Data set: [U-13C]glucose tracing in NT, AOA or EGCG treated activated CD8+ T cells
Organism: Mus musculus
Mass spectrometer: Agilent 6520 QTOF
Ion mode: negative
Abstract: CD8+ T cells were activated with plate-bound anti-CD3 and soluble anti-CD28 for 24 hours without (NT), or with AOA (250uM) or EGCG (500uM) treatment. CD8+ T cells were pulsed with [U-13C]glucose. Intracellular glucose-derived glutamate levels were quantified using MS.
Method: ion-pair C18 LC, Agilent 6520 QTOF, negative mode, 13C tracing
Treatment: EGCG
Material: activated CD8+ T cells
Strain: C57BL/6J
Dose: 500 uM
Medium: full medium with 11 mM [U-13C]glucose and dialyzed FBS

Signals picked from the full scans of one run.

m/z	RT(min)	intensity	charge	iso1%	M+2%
555.021	3.63	1.2e3	-	-	-
203.002	3.64	2.0e3	-	-	-
251.006	3.64	1.6e3	-	-	-
475.018	3.64	1.5e3	-	-	-
165.010	3.64	1.5e3	-	-	-
289.012	3.64	1.5e3	-	-	-
531.013	3.64	1.3e3	-	-	-
393.006	3.64	1.6e3	-	-	-
421.010	3.64	1.5e3	-	-	-
353.013	3.64	1.4e3	-	-	-
571.020	3.64	1.1e3	-	-	-
455.012	3.64	2.0e3	-	-	-
409.010	3.64	1.7e3	-	-	-
389.007	3.65	1.7e3	-	-	-
205.012	3.65	1.5e3	-	-	-
194.992	3.65	3.6e3	-	-	-
135.012	3.65	1.2e3	-	-	-
251.003	3.66	1.7e3	-	-	-
465.020	3.66	1.5e3	-	-	-
173.028	3.66	1.6e3	-	-	-
261.031	3.66	1.5e3	-	-	-
493.014	3.66	1.5e3	-	-	-
131.037	3.66	1.3e3	-	-	-
563.017	3.66	1.3e3	-	-	-
369.008	3.67	1.9e3	-	-	-
489.010	3.67	1.6e3	-	-	-
429.008	3.67	1.5e3	-	-	-
185.006	3.67	3.2e3	-	-	-
363.019	3.67	1.8e3	-	-	-
329.010	3.67	1.5e3	-	-	-
219.000	3.68	1.9e3	-	-	-
168.998	3.68	1.2e3	-	-	-
549.013	3.69	1.4e3	-	-	-
447.019	3.69	1.4e3	-	-	-
395.010	3.69	1.7e3	-	-	-
303.014	3.69	1.4e3	-	-	-
365.016	3.69	1.6e3	-	-	-
339.012	3.70	2.0e3	-	-	-
281.012	3.70	1.7e3	-	-	-
495.025	3.70	1.5e3	-	-	-
187.048	3.70	1.3e3	-	-	-
153.001	3.71	4.2e3	-	-	-
162.999	3.71	2.2e3	-	-	-
473.015	3.71	1.6e3	-	-	-
529.022	3.71	1.1e3	-	-	-
207.008	3.71	1.3e3	-	-	-
213.965	3.71	1.9e3	-	-	-
439.014	3.71	1.8e3	-	-	-
541.018	3.71	1.2e3	-	-	-
547.023	3.71	1.2e3	-	-	-
186.999	3.71	1.1e3	-	-	-
235.002	3.72	3.8e3	-	-	-
343.010	3.72	1.9e3	-	-	-
419.014	3.72	1.9e3	-	-	-
333.013	3.72	1.9e3	-	-	-
481.013	3.72	1.8e3	-	-	-
347.010	3.72	1.8e3	-	-	-
457.012	3.72	1.7e3	-	-	-
531.014	3.72	1.5e3	-	-	-
429.015	3.72	1.5e3	-	-	-
485.016	3.72	1.3e3	-	-	-
170.993	3.72	2.1e3	-	-	-
375.009	3.72	2.0e3	-	-	-
417.008	3.72	2.0e3	-	-	-
311.012	3.72	2.0e3	-	-	-
347.007	3.72	1.7e3	-	-	-
401.016	3.72	1.7e3	1	26	-
131.040	3.72	1.6e3	-	-	-
477.020	3.72	1.6e3	-	-	-
545.020	3.72	1.5e3	-	-	-
275.000	3.72	1.4e3	-	-	-
507.020	3.72	1.2e3	-	-	-
188.985	3.73	3.9e3	-	-	-
251.002	3.73	1.8e3	-	-	-
463.018	3.73	1.7e3	-	-	-
451.018	3.73	1.6e3	-	-	-
409.013	3.73	1.6e3	-	-	-
453.014	3.73	1.5e3	-	-	-
161.044	3.73	3.5e3	-	-	-
218.099	3.73	2.4e3	-	-	-
245.044	3.73	1.9e3	-	-	-
357.002	3.73	1.7e3	-	-	-
427.019	3.73	1.6e3	-	-	-
407.010	3.73	1.5e3	-	-	-
193.003	3.73	1.4e3	-	-	-
569.018	3.73	1.4e3	-	-	-
140.996	3.73	1.3e3	-	-	-
559.022	3.73	1.1e3	-	-	-
389.011	3.73	1.5e3	-	-	-
308.115	3.73	1.4e3	-	-	-
567.020	3.73	1.2e3	-	-	-
188.056	3.73	1.1e3	-	-	-
219.068	3.74	3.8e3	-	-	-
360.176	3.74	1.9e3	-	-	-
387.018	3.74	1.9e3	-	-	-
255.004	3.74	1.9e3	-	-	-
377.014	3.74	1.7e3	-	-	-
469.017	3.74	1.6e3	-	-	-
519.022	3.74	1.5e3	1	29	-
367.007	3.74	2.3e3	-	-	-
313.008	3.74	2.1e3	-	-	-
345.011	3.74	2.0e3	-	-	-
449.012	3.74	1.8e3	-	-	-
231.006	3.74	1.7e3	-	-	-
445.018	3.74	1.6e3	-	-	-
471.020	3.74	1.4e3	-	-	-
509.023	3.74	1.2e3	-	-	-
220.995	3.75	2.6e3	-	-	-
281.013	3.75	1.9e3	-	-	-
379.007	3.75	1.9e3	-	-	-
189.047	3.75	1.7e3	-	-	-
475.017	3.75	1.6e3	-	-	-
489.014	3.75	1.5e3	-	-	-
515.018	3.75	1.3e3	-	-	-
167.015	3.75	1.2e3	-	-	-
191.067	3.75	1.2e3	-	-	-
539.017	3.75	1.1e3	-	-	-
317.008	3.75	3.4e3	1	14	60
295.025	3.75	3.3e3	-	-	-
296.996	3.75	2.9e3	-	-	-
114.999	3.75	2.8e3	-	-	-
349.009	3.75	2.6e3	-	-	-
431.013	3.75	2.2e3	-	-	-
164.012	3.75	1.9e3	-	-	-
261.077	3.75	1.9e3	-	-	-
401.012	3.75	1.8e3	-	-	-
413.016	3.75	1.8e3	-	-	-
226.010	3.75	1.7e3	-	-	-
419.018	3.75	1.7e3	1	40	84
329.008	3.75	1.7e3	1	27	-
435.012	3.75	1.6e3	-	-	-
513.017	3.75	1.6e3	-	-	-
497.019	3.75	1.3e3	-	-	-
541.025	3.75	1.2e3	-	-	-
551.023	3.75	1.2e3	-	-	-
543.019	3.75	1.2e3	-	-	-
197.008	3.75	1.1e3	-	-	-
165.017	3.75	3.8e3	-	-	-
203.039	3.75	2.5e3	-	-	-
325.002	3.75	1.9e3	-	-	-
405.016	3.75	1.8e3	-	-	-
369.012	3.75	1.7e3	-	-	-
495.019	3.75	1.7e3	-	-	-
393.012	3.75	1.6e3	-	-	-
173.014	3.75	1.5e3	-	-	-
145.005	3.76	4.4e3	-	-	-
246.065	3.76	4.0e3	-	-	-
205.047	3.76	2.7e3	-	-	-
269.003	3.76	2.0e3	-	-	-
315.010	3.76	1.8e3	-	-	-
371.010	3.76	1.7e3	-	-	-
443.013	3.76	1.5e3	-	-	-
459.016	3.76	1.4e3	-	-	-
96.968	3.76	1.4e3	-	-	-
537.021	3.76	1.4e3	-	-	-
491.017	3.76	1.4e3	-	-	-
192.066	3.76	1.3e3	-	-	-
447.020	3.76	1.3e3	-	-	-
187.002	3.76	1.2e3	-	-	-
529.019	3.76	1.2e3	-	-	-
243.001	3.76	1.2e3	-	-	-
565.021	3.76	1.1e3	-	-	-
557.022	3.76	1.1e3	-	-	-
202.998	3.76	3.4e3	-	-	-
259.004	3.76	2.7e3	-	-	-
355.013	3.76	2.5e3	1	24	-
177.002	3.76	2.4e3	-	-	-
244.995	3.76	2.3e3	-	-	-
223.008	3.76	1.6e3	-	-	-
415.012	3.76	1.6e3	1	29	-
218.996	3.76	1.4e3	-	-	-
523.017	3.76	1.2e3	-	-	-
563.019	3.76	1.2e3	-	-	-
252.997	3.77	2.8e3	-	-	-
303.004	3.77	2.0e3	1	24	-
397.012	3.77	1.8e3	-	-	-
181.002	3.77	1.7e3	-	-	-
170.997	3.77	1.7e3	-	-	-
377.007	3.77	1.7e3	-	-	-
365.012	3.77	1.6e3	-	-	-
263.012	3.77	1.6e3	-	-	-
213.009	3.77	2.7e3	-	-	-
387.013	3.77	1.8e3	-	-	-
361.010	3.77	1.7e3	-	-	-
321.009	3.77	1.6e3	-	-	-
369.008	3.77	1.8e3	-	-	-
495.018	3.77	1.6e3	1	36	-
448.138	3.77	1.2e3	-	-	-
577.025	3.77	1.1e3	-	-	-
190.064	3.77	1.1e3	-	-	-
228.997	3.78	1.7e3	-	-	-
343.010	3.78	1.6e3	-	-	-
433.015	3.78	1.6e3	-	-	-
140.986	3.78	1.4e3	-	-	-
503.016	3.78	1.3e3	-	-	-
207.008	3.78	1.3e3	-	-	-
449.145	3.78	1.1e3	-	-	-
245.990	3.78	1.1e3	-	-	-
285.002	3.78	3.3e3	-	-	-
268.998	3.78	2.1e3	-	-	-
